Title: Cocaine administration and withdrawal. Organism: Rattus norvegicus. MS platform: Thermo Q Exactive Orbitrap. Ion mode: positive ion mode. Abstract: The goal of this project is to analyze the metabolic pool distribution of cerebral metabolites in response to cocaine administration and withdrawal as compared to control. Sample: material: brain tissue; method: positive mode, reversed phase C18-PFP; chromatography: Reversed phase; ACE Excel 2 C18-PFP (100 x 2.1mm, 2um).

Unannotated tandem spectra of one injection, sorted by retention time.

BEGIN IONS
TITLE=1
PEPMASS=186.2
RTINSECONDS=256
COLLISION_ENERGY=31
86.2 9
110.1 90
111.1 9
112.1 7
123.2 18
125.3 5
126.2 9
129.2 4
138.2 6
139.1 13
140.1 11
141.0 9
142.1 5
143.1 9
149.2 13
151.1 14
153.1 15
154.0 13
155.1 7
157.1 18
158.1 8
159.1 4
167.1 100
168.2 49
169.0 89
170.1 10
END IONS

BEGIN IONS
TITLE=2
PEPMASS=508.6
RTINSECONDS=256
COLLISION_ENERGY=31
251.5 3
295.6 3
305.9 3
320.6 3
335.1 3
497.0 100
END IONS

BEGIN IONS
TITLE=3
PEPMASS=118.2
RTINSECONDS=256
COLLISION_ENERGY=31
72.1 100
END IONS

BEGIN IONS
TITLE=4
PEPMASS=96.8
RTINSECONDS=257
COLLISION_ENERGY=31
55.1 57
67.2 16
68.0 9
69.1 100
79.1 84
97.1 8
END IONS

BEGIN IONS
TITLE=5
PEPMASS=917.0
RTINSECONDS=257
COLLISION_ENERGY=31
745.3 4
831.6 4
851.9 3
856.5 7
861.4 3
865.0 4
876.7 13
880.6 9
881.2 49
883.9 32
887.5 100
898.4 5
902.8 6
END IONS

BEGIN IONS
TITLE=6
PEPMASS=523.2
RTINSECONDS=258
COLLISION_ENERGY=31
221.1 3
251.6 3
273.6 3
295.7 3
305.8 4
320.5 4
335.2 4
349.8 3
364.4 3
511.7 100
END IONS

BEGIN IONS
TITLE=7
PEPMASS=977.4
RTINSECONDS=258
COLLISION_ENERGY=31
592.3 20
853.1 20
882.9 24
885.3 35
886.2 32
894.2 66
895.0 21
896.2 29
909.5 25
918.1 24
926.4 41
931.6 100
932.3 39
933.1 29
941.7 23
944.4 47
946.3 18
947.8 30
948.6 18
949.6 26
950.9 18
958.6 25
959.6 52
960.4 32
961.4 77
962.8 20
963.7 18
964.5 57
END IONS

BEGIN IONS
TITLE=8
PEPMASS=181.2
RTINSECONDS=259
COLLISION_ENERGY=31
81.1 3
95.1 14
107.1 17
119.2 3
121.2 11
123.1 8
125.0 4
133.1 26
134.2 44
135.1 100
136.1 5
137.2 4
139.2 13
145.2 19
149.1 24
153.1 4
162.3 3
163.1 83
164.2 5
END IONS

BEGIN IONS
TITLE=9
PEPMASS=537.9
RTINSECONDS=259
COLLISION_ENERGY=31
221.3 4
229.6 3
251.7 5
273.7 6
291.2 3
295.4 4
300.2 3
305.8 4
317.6 4
320.4 4
335.3 4
349.8 5
364.3 3
379.0 3
502.6 4
517.4 4
520.2 4
526.4 100
END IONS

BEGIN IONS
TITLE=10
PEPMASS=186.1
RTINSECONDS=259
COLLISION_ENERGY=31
107.1 4
110.1 76
111.1 7
123.1 23
125.1 4
126.1 9
138.3 4
139.1 17
140.1 12
141.1 7
142.0 4
143.1 8
149.1 9
150.2 5
151.1 10
153.0 14
154.0 14
157.0 22
158.1 7
167.1 100
168.2 71
169.1 88
170.1 13
END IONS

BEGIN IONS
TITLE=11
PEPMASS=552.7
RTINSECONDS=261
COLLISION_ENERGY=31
221.1 6
229.6 5
243.0 3
251.7 5
265.1 3
273.6 6
285.6 5
291.2 4
295.4 5
305.9 5
314.8 3
317.6 4
320.4 5
335.2 8
349.9 6
364.6 3
511.4 4
517.3 4
532.2 5
541.1 100
END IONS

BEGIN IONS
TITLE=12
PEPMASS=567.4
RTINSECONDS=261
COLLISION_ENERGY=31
199.2 3
221.3 6
229.5 6
243.1 5
251.7 6
265.1 4
273.7 7
285.6 5
291.3 5
295.5 5
300.3 4
305.8 8
317.5 4
320.5 7
335.2 7
349.8 7
364.5 6
379.2 3
393.8 4
526.2 6
532.0 7
546.8 9
555.8 100
END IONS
